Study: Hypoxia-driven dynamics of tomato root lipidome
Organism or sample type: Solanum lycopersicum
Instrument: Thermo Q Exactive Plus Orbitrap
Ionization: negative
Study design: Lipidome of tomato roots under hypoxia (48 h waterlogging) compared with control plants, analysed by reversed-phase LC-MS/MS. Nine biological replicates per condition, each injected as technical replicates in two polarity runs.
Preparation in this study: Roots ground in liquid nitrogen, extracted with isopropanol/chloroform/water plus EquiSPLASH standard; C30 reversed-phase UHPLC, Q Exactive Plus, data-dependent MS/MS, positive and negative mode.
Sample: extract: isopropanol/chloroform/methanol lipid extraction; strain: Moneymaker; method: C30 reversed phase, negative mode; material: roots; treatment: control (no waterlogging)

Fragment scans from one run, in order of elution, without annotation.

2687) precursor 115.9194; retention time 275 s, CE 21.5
(69.9870; 2.1) (69.9912; 0.9) (99.9244; 12.1) (115.9194; 100.0)

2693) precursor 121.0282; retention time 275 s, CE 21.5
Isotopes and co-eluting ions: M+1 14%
(70.9957; 9.8) (71.0000; 4.3) (74.9508; 2.6) (77.9998; 2.6) (94.0284; 2.9)
(121.0282; 100.0)

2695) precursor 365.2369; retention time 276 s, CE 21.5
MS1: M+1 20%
(70.0838; 16.1) (70.0882; 12.0) (106.0015; 2.6) (106.8835; 2.7) (140.1290; 2.9)
(164.8844; 2.4) (295.8070; 2.8) (365.2369; 100.0)

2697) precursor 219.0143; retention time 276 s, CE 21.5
(218.8506; 1.3) (219.0646; 0.5) (219.1305; 0.7) (219.1750; 100.0) (219.2187; 0.6)

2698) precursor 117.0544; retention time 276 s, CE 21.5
(73.0279; 5.6) (99.9244; 100.0) (100.9245; 16.2)

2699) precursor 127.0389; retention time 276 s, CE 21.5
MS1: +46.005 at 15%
(63.9641; 34.2) (78.8887; 36.8) (82.0188; 29.7) (83.0487; 100.0) (125.1423; 31.0)
(127.0387; 30.9)

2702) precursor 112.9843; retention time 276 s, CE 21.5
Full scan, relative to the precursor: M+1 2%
(68.9943; 100.0) (112.9843; 10.0)

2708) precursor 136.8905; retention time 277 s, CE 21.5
(93.0332; 9.6) (93.0441; 1.7) (98.0258; 2.3) (111.0262; 1.7) (136.8905; 100.0)

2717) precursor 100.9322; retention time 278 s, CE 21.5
(83.9292; 0.6) (100.9322; 100.0)

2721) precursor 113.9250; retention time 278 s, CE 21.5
(57.9294; 0.7) (61.9829; 0.8) (68.9943; 16.3) (69.9976; 15.2) (83.8995; 0.8)
(97.9299; 11.6) (113.9250; 100.0)

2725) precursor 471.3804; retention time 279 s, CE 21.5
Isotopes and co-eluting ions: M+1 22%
(102.0548; 100.0) (129.1501; 11.1) (153.9121; 10.4) (249.1261; 12.0) (279.8931; 13.5)
(361.1453; 12.3)

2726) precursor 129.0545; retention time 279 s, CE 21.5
(65.9212; 20.1) (80.0172; 22.2) (82.9940; 22.4) (84.9837; 50.0) (85.0279; 63.0)
(99.9245; 100.0) (129.0543; 40.3)

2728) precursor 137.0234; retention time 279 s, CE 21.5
(93.0332; 88.1) (108.0204; 18.6) (137.0234; 100.0)

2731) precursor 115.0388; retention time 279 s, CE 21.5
(68.9943; 6.7) (97.9299; 10.9) (99.9244; 100.0)

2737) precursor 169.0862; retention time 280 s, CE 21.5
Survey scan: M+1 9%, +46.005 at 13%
(71.0486; 10.4) (125.0594; 6.6) (125.0959; 100.0) (126.0984; 4.4) (169.0862; 46.0)

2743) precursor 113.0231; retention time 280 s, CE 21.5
(68.9942; 100.0)

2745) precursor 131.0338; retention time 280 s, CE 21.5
(85.0645; 10.1) (87.0438; 22.4) (98.9374; 5.0) (99.9242; 39.4) (113.0225; 4.9)
(113.9249; 100.0) (131.0332; 10.3)

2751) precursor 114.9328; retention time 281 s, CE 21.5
(68.9943; 5.8) (83.9295; 1.8) (97.9298; 9.1) (99.9244; 81.1) (114.9328; 100.0)

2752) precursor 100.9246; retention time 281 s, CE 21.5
(69.9989; 1.8) (70.0030; 7.6) (100.9247; 100.0)

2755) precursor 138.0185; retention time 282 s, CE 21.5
(94.0284; 5.3) (108.0199; 10.0) (111.0645; 4.7) (138.0184; 100.0)

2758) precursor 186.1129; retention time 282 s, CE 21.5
(77.9192; 3.4) (125.0959; 64.7) (142.8971; 7.6) (158.8921; 11.2) (169.0865; 4.8)
(186.1126; 100.0)

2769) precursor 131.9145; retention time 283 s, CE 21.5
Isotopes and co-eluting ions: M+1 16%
(70.8891; 4.2) (99.9244; 7.3) (100.9323; 6.2) (115.9194; 100.0)

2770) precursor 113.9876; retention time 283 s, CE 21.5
(68.9943; 100.0) (69.9977; 98.7) (85.0652; 6.2) (97.9299; 78.8) (113.9875; 18.8)

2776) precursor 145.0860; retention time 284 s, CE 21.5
(99.9243; 6.3) (100.9322; 38.9) (101.9324; 4.7) (115.9194; 100.0) (116.9195; 10.3)
(116.9273; 4.1)

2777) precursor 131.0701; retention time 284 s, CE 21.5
(85.0643; 6.4) (87.0437; 25.1) (99.9244; 45.2) (113.9249; 100.0) (131.0701; 13.3)

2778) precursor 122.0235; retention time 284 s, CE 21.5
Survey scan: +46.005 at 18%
(94.0283; 34.1) (95.0125; 12.4) (102.0320; 7.5) (122.0234; 100.0)

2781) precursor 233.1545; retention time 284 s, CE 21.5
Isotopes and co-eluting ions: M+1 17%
(74.9572; 0.8) (83.0486; 1.6) (85.9911; 0.7) (89.8877; 0.8) (134.8398; 0.7)
(145.8486; 0.8) (188.9417; 1.4) (233.1543; 100.0)

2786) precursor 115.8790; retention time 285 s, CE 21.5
(99.9244; 100.0) (115.8777; 5.0)

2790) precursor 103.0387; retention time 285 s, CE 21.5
(57.0331; 51.8) (97.9976; 10.3) (99.9242; 23.8) (100.9246; 100.0) (103.0385; 34.6)

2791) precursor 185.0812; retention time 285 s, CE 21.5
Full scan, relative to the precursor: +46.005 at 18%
(66.0024; 8.4) (97.0649; 10.2) (99.9245; 9.6) (125.0960; 19.9) (140.8988; 41.0)
(141.0910; 100.0) (141.9041; 10.7) (156.8936; 50.6) (167.0693; 11.4) (175.9123; 8.8)
(185.0810; 51.6)

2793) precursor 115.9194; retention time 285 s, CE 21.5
(69.9886; 1.9) (99.9244; 10.6) (115.9194; 100.0)

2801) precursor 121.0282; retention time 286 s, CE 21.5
(73.9550; 2.3) (83.8719; 2.2) (94.0285; 3.0) (121.0282; 100.0)

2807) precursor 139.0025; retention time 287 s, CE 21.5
(54.9652; 23.2) (90.9743; 27.7) (111.0072; 78.9) (139.0028; 100.0)

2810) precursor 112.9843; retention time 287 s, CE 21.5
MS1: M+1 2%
(68.9943; 100.0) (112.9843; 9.3)

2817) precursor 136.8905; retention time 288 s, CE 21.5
(93.0331; 7.7) (136.8906; 100.0)

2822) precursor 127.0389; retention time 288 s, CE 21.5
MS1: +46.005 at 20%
(50.9236; 34.8) (54.6159; 29.4) (69.6745; 33.3) (71.1704; 100.0) (71.1752; 66.6)
(71.1786; 54.0) (83.0489; 96.2) (124.7050; 36.0)

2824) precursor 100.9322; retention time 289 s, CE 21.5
(99.9244; 33.3) (100.9018; 0.8) (100.9246; 33.7) (100.9322; 100.0) (100.9663; 0.7)

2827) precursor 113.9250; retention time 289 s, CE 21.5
(51.9196; 0.8) (68.9943; 14.2) (69.9976; 13.2) (97.9299; 12.1) (113.9249; 100.0)

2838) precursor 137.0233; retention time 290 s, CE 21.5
(54.8937; 13.0) (93.0331; 86.3) (93.0440; 18.7) (108.0204; 16.5) (137.0235; 100.0)

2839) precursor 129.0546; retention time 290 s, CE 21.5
(83.8764; 24.2) (84.9834; 30.9) (85.0281; 68.1) (99.9244; 100.0) (129.0544; 38.5)

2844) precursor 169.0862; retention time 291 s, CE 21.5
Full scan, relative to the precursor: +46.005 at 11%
(59.0068; 3.7) (71.0487; 5.7) (78.0771; 4.5) (123.0808; 6.1) (125.0599; 7.5)
(125.0959; 100.0) (126.0996; 4.4) (169.0860; 35.3)

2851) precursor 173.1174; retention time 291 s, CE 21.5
(59.0123; 8.7) (85.9450; 8.4) (99.9243; 73.7) (100.9322; 26.9) (111.0802; 75.9)
(115.9193; 71.5) (116.9272; 100.0) (129.0908; 7.1) (129.8783; 10.6) (129.9351; 10.4)
(173.1170; 39.1)

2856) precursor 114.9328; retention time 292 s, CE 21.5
(68.9942; 5.9) (97.9300; 10.5) (99.9244; 84.8) (114.9328; 100.0)

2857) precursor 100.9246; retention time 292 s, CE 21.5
(69.0103; 19.7) (69.0145; 2.9) (100.9246; 100.0)

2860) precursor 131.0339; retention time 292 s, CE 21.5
(59.0124; 3.8) (70.9093; 24.6) (85.0642; 7.5) (87.0437; 35.4) (98.9381; 4.4)
(99.9244; 38.1) (101.8717; 4.3) (108.0529; 4.7) (112.9490; 5.1) (113.9249; 100.0)
(131.0337; 16.0)

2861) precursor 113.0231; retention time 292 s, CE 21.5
(68.9943; 100.0)

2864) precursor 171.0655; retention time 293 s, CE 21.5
(83.9714; 8.4) (109.0645; 9.6) (127.0751; 100.0) (127.1112; 16.3) (171.0655; 37.9)

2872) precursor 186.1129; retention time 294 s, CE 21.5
(125.0959; 69.1) (141.9039; 7.4) (142.8966; 10.7) (158.8919; 9.7) (186.1127; 100.0)

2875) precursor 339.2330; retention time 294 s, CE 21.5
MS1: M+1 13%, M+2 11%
(73.0799; 4.6) (248.8253; 16.4) (339.2281; 100.0)

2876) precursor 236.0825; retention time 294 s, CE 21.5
(87.9240; 18.5) (103.9189; 81.2) (145.9297; 29.2) (174.0094; 19.4) (176.0241; 99.6)
(178.0403; 100.0) (190.9277; 43.0) (217.9350; 18.2) (236.0832; 37.0)

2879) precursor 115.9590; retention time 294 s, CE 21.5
(99.9243; 100.0) (115.9618; 5.1)

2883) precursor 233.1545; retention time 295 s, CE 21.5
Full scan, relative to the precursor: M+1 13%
(83.0488; 0.9) (159.0655; 0.7) (188.8046; 0.9) (233.1544; 100.0)

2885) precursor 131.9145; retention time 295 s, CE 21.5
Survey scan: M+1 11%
(99.9243; 7.6) (100.9320; 5.9) (115.9194; 100.0)

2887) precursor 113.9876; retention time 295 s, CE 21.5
(68.9943; 100.0) (69.9976; 77.6) (81.9962; 4.7) (88.9750; 4.6) (92.9454; 5.2)
(97.9300; 73.1) (113.9874; 15.9)

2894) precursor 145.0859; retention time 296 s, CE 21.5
(83.0488; 2.3) (99.9243; 8.9) (100.9322; 78.2) (101.0595; 2.3) (101.9323; 7.7)
(115.9194; 100.0) (116.9195; 9.0) (116.9273; 4.5)

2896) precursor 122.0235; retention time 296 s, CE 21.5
(94.0285; 33.5) (100.0778; 12.8) (102.8635; 12.9) (122.0236; 100.0)

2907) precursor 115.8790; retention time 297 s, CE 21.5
(99.9244; 100.0)

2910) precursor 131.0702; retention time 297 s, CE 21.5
(50.9716; 3.7) (85.0642; 6.5) (87.0437; 17.2) (99.9245; 49.8) (113.9249; 100.0)
(131.0699; 15.7)

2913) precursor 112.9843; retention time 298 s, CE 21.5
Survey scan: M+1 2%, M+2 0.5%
(68.9943; 100.0) (112.9842; 10.7)

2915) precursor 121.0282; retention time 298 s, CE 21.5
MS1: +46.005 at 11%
(85.1025; 2.3) (94.0283; 4.5) (121.0282; 100.0)

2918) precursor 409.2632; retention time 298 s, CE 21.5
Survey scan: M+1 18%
(78.9576; 3.0) (152.9948; 22.2) (286.9321; 2.5) (409.2649; 100.0)

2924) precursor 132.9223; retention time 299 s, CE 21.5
(100.9322; 8.1) (115.9194; 100.0) (116.9195; 3.1) (132.9222; 19.0)

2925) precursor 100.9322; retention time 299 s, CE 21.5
(71.0624; 0.7) (71.0663; 0.9) (100.9322; 100.0)

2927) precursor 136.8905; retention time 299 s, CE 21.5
(71.0500; 1.4) (93.0331; 7.8) (108.0202; 1.7) (136.8905; 100.0)

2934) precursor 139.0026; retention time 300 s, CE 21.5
(63.9260; 26.7) (111.0076; 63.3) (114.9722; 24.3) (139.0025; 100.0)

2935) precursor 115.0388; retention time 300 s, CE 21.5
(68.9942; 5.0) (97.9299; 9.1) (99.9243; 100.0) (115.0382; 2.2)

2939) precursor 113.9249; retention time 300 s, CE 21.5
(68.9943; 14.8) (69.9976; 13.2) (97.9299; 11.9) (113.9249; 100.0)

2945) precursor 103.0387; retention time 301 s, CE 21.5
(57.0331; 85.8) (70.0455; 57.2) (70.0499; 54.8) (99.9241; 13.1) (100.9246; 100.0)
(103.0387; 45.3)

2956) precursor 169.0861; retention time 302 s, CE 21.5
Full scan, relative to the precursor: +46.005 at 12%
(68.9109; 4.0) (71.0487; 10.3) (83.0492; 5.5) (97.0643; 6.8) (125.0597; 7.4)
(125.0959; 100.0) (169.0862; 36.1)

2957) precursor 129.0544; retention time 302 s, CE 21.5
(84.9836; 44.0) (85.0279; 44.2) (97.9242; 18.0) (99.9243; 100.0) (101.0229; 33.9)
(115.9192; 19.7) (129.0540; 19.5)

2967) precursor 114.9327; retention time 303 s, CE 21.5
(68.9941; 7.1) (97.9299; 8.6) (99.9243; 82.0) (114.9328; 100.0)

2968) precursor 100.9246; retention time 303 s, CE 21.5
(70.0002; 8.8) (100.9246; 100.0)

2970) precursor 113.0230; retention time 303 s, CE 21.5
(68.9942; 100.0)

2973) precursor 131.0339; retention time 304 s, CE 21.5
(50.9155; 4.6) (85.0644; 9.9) (87.0437; 34.7) (98.9378; 9.1) (99.9245; 55.9)
(113.0229; 5.2) (113.9249; 100.0) (131.0340; 9.9)

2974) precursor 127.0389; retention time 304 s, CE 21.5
(51.6874; 26.1) (60.5952; 21.2) (64.6633; 20.0) (68.6055; 21.4) (70.5153; 72.4)
(70.5197; 100.0) (72.4576; 22.0) (80.1239; 24.7) (83.0488; 81.7) (87.6076; 22.1)
(95.6532; 20.5)

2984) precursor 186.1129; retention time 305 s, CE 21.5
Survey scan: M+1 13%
(70.9622; 12.3) (70.9663; 8.2) (99.9242; 6.0) (125.0959; 61.3) (142.8969; 6.1)
(158.8920; 17.9) (186.1128; 100.0)

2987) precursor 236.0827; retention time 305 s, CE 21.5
(50.0725; 13.1) (88.9792; 13.4) (91.9301; 32.3) (103.9187; 58.2) (112.9951; 13.8)
(145.9290; 21.3) (162.9044; 12.5) (165.7963; 14.7) (169.0249; 13.6) (174.0087; 20.7)
(176.0247; 74.6) (178.0401; 100.0) (190.9270; 20.0) (236.0845; 24.5)

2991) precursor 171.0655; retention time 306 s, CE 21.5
(59.0126; 13.0) (59.0800; 9.1) (87.9321; 9.0) (115.9188; 12.2) (127.0754; 100.0)
(171.0651; 49.8)

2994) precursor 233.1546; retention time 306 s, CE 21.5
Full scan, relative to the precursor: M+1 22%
(83.0486; 1.5) (233.1544; 100.0)

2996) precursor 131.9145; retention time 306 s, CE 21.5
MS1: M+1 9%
(99.9244; 8.2) (100.9321; 6.0) (115.9194; 100.0)

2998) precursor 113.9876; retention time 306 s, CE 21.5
(68.9942; 100.0) (69.9976; 87.4) (97.9298; 73.2) (113.9878; 18.1)

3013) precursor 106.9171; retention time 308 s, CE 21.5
(64.0927; 18.7) (65.9970; 21.3) (76.0316; 16.2) (89.9242; 44.8) (90.9223; 18.8)
(106.9170; 100.0)

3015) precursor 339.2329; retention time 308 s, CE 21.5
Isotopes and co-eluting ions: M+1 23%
(163.1131; 4.8) (190.9270; 6.2) (248.8248; 15.2) (279.0046; 3.7) (339.2305; 100.0)

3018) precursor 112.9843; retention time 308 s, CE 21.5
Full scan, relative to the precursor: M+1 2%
(68.9943; 100.0) (112.9843; 10.0)

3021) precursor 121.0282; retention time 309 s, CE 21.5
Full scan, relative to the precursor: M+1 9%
(70.1509; 15.1) (70.1552; 11.3) (77.3863; 2.3) (110.5444; 2.5) (121.0282; 100.0)

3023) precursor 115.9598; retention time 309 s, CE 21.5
(70.5414; 10.1) (99.9243; 100.0) (115.9604; 6.3)

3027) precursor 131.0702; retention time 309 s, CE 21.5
(50.9374; 5.1) (85.0645; 9.7) (87.0436; 31.7) (98.9379; 5.3) (99.9244; 53.0)
(113.9250; 100.0) (131.0702; 15.3)

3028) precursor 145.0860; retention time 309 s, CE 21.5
(70.0864; 8.7) (99.9243; 7.6) (100.9322; 81.8) (101.0594; 2.4) (101.9323; 8.3)
(115.9194; 100.0) (116.9195; 9.6) (116.9273; 5.6)

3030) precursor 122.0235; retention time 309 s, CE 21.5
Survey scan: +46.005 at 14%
(62.0162; 12.6) (79.0173; 11.8) (79.0216; 12.4) (94.0284; 44.5) (122.0233; 100.0)

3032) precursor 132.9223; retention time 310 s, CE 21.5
(100.9321; 6.9) (115.9194; 100.0) (116.9193; 3.5) (132.9222; 19.7)

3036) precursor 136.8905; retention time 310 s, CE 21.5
(69.9453; 1.7) (90.8823; 1.5) (93.0331; 7.1) (108.0213; 1.8) (136.8906; 100.0)
